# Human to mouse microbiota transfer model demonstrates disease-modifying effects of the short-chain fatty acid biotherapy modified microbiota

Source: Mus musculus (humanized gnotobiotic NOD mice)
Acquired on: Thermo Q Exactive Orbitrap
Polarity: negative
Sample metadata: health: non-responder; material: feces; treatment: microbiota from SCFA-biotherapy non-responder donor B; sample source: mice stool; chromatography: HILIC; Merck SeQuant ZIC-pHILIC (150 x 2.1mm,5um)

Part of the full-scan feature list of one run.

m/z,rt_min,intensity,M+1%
393.151,13.43,3.0e5,-
462.237,13.43,2.7e5,-
295.103,13.44,2.0e6,-
294.084,13.44,1.7e6,13
402.164,13.44,2.7e5,-
176.039,13.44,2.6e5,-
418.146,13.46,1.0e6,-
405.048,13.46,4.7e5,-
194.082,13.46,3.2e5,-
366.046,13.46,3.2e5,-
334.077,13.47,1.3e6,-
238.072,13.47,1.2e6,-
224.020,13.47,4.4e5,-
94.980,13.49,2.0e6,-
165.035,13.49,6.5e5,-
461.188,13.49,5.6e5,-
434.225,13.49,5.1e5,-
355.150,13.49,3.5e5,-
163.025,13.50,1.1e6,-
327.117,13.50,4.4e5,-
236.057,13.50,2.9e5,-
321.168,13.52,2.7e5,-
284.125,13.55,2.6e6,14
241.131,13.55,1.8e6,11
276.128,13.55,6.4e5,-
191.067,13.55,4.0e5,-
306.107,13.55,3.7e5,-
302.136,13.57,1.1e6,-
226.083,13.57,3.1e5,-
297.107,13.58,4.9e5,-
271.130,13.58,4.2e5,-
195.008,13.58,3.9e5,-
405.150,13.58,3.7e5,-
338.109,13.58,3.3e5,-
273.146,13.58,3.0e5,-
187.061,13.60,6.4e5,-
318.065,13.60,4.0e5,-
184.073,13.60,2.7e5,-
441.258,13.61,8.8e5,-
345.142,13.61,5.8e5,-
274.056,13.63,4.6e5,-
356.158,13.63,3.9e5,-
362.133,13.63,3.3e5,-
413.156,13.63,2.6e5,-
102.056,13.64,6.7e5,-
324.131,13.64,5.3e5,-
243.062,13.64,3.4e5,-
123.045,13.64,2.8e5,-
507.245,13.64,2.7e5,-
363.166,13.66,1.4e6,20
301.104,13.66,1.3e6,-
228.037,13.66,1.3e6,-
294.008,13.66,5.1e5,-
414.140,13.66,4.1e5,-
401.072,13.66,3.3e5,-
375.139,13.66,3.0e5,-
343.150,13.66,3.0e5,-
94.980,13.67,2.1e6,-
212.056,13.67,9.0e5,-
272.089,13.67,8.0e5,-
154.018,13.67,5.5e5,-
245.093,13.67,4.7e5,-
299.041,13.67,3.7e5,-
547.187,13.67,2.7e5,-
286.105,13.69,6.5e5,-
333.131,13.69,5.4e5,-
107.049,13.69,3.5e5,-
123.069,13.69,3.4e5,-
206.040,13.69,3.3e5,-
358.055,13.69,3.3e5,-
135.045,13.69,2.9e5,-
250.045,13.70,6.6e5,-
238.083,13.70,4.8e5,-
368.038,13.70,4.8e5,-
209.045,13.70,4.5e5,-
222.020,13.70,4.4e5,-
662.101,13.72,6.8e5,28
186.575,13.72,4.6e5,-
253.119,13.72,4.4e5,-
152.986,13.72,2.7e5,-
355.113,13.73,7.1e5,-
374.157,13.75,1.2e6,16
160.061,13.75,6.3e5,-
123.076,13.76,1.8e6,-
266.028,13.76,4.4e5,-
227.056,13.76,4.4e5,-
184.000,13.76,2.9e5,-
184.993,13.76,2.6e5,-
258.061,13.78,1.2e6,-
203.104,13.78,7.6e5,-
679.228,13.78,3.5e5,-
289.105,13.78,2.8e5,-
293.033,13.78,2.6e5,-
373.135,13.79,3.3e5,-
152.035,13.79,2.6e5,-
182.057,13.81,5.0e5,-
312.120,13.81,4.3e5,-
139.023,13.81,4.1e5,-
252.051,13.81,2.7e5,-
296.076,13.82,8.5e5,-
409.135,13.82,3.7e5,-
339.093,13.84,1.0e6,18
231.098,13.85,7.7e5,-
452.141,13.85,3.8e5,-
206.067,13.85,3.2e5,-
239.115,13.87,1.3e6,14
196.025,13.87,7.3e5,-
373.160,13.87,4.7e5,-
126.530,13.87,4.5e5,-
369.049,13.87,3.0e5,-
419.167,13.88,6.6e5,30
292.091,13.88,2.6e5,-
274.081,13.90,4.0e5,-
218.078,13.90,3.4e5,-
284.039,13.90,2.8e5,-
176.044,13.90,2.8e5,-
190.072,13.91,5.5e5,-
292.105,13.91,4.6e5,-
210.077,13.91,3.7e5,-
270.109,13.93,2.1e6,13
181.072,13.93,1.3e6,9
360.142,13.93,8.3e5,-
343.061,13.93,3.0e5,-
88.040,13.94,3.8e5,-
230.013,13.94,3.4e5,-
251.096,13.96,3.5e5,-
418.193,13.97,3.0e5,-
357.082,13.99,5.0e5,-
248.114,13.99,4.3e5,-
218.067,14.01,2.5e6,-
371.158,14.01,5.6e5,-
335.092,14.01,3.4e5,-
332.111,14.01,2.9e5,-
224.068,14.02,8.9e5,-
391.135,14.02,4.3e5,-
222.098,14.04,8.4e5,-
394.125,14.04,4.4e5,-
237.061,14.05,8.8e5,-
414.199,14.05,5.8e5,-
375.153,14.05,2.9e5,-
366.140,14.05,2.7e5,-
325.115,14.07,4.1e5,-
341.134,14.07,3.9e5,-
202.036,14.08,1.6e6,-
190.051,14.08,7.8e5,-
146.061,14.08,6.5e5,-
129.019,14.08,5.1e5,-
388.184,14.08,4.0e5,-
223.025,14.08,2.9e5,-
333.028,14.10,7.4e5,-
361.138,14.10,3.7e5,-
277.055,14.10,2.6e5,-
176.056,14.11,9.9e5,-
235.046,14.11,4.8e5,-
225.049,14.11,3.8e5,-
199.061,14.13,4.2e5,-
234.098,14.13,2.7e5,-
404.131,14.13,2.6e5,-
313.056,14.14,4.6e5,-
307.092,14.14,3.1e5,-
203.056,14.16,4.3e5,-
275.089,14.19,1.3e6,-
124.040,14.19,9.8e5,-
288.121,14.19,9.0e5,-
472.158,14.19,7.5e5,-
245.066,14.19,6.4e5,-
283.105,14.19,3.2e5,-
144.066,14.20,8.0e5,-
335.146,14.20,4.7e5,-
158.046,14.20,2.8e5,-
261.109,14.22,6.4e5,-
202.083,14.22,4.6e5,-
281.125,14.23,1.5e6,14
207.992,14.23,9.9e5,-
248.077,14.23,7.6e5,-
229.002,14.23,2.6e5,-
446.177,14.25,5.7e5,-
157.014,14.25,4.6e5,-
311.122,14.26,6.0e5,-
487.305,14.28,1.5e6,-
269.114,14.28,4.9e5,-
509.093,14.28,4.4e5,-
245.043,14.28,3.2e5,-
329.104,14.28,2.7e5,-
467.140,14.29,5.4e5,-
96.970,14.31,1.3e6,-
415.171,14.31,9.5e5,-
286.092,14.31,7.7e5,-
98.967,14.31,5.3e5,-
320.044,14.33,3.3e5,-
319.115,14.33,2.9e5,-
250.039,14.33,2.7e5,-
401.120,14.33,2.5e5,-
274.128,14.34,6.3e5,-
428.167,14.34,3.2e5,-
131.046,14.36,4.6e5,-
485.150,14.36,3.5e5,-
314.100,14.36,3.5e5,-
237.124,14.36,3.2e5,-
331.150,14.36,3.2e5,-
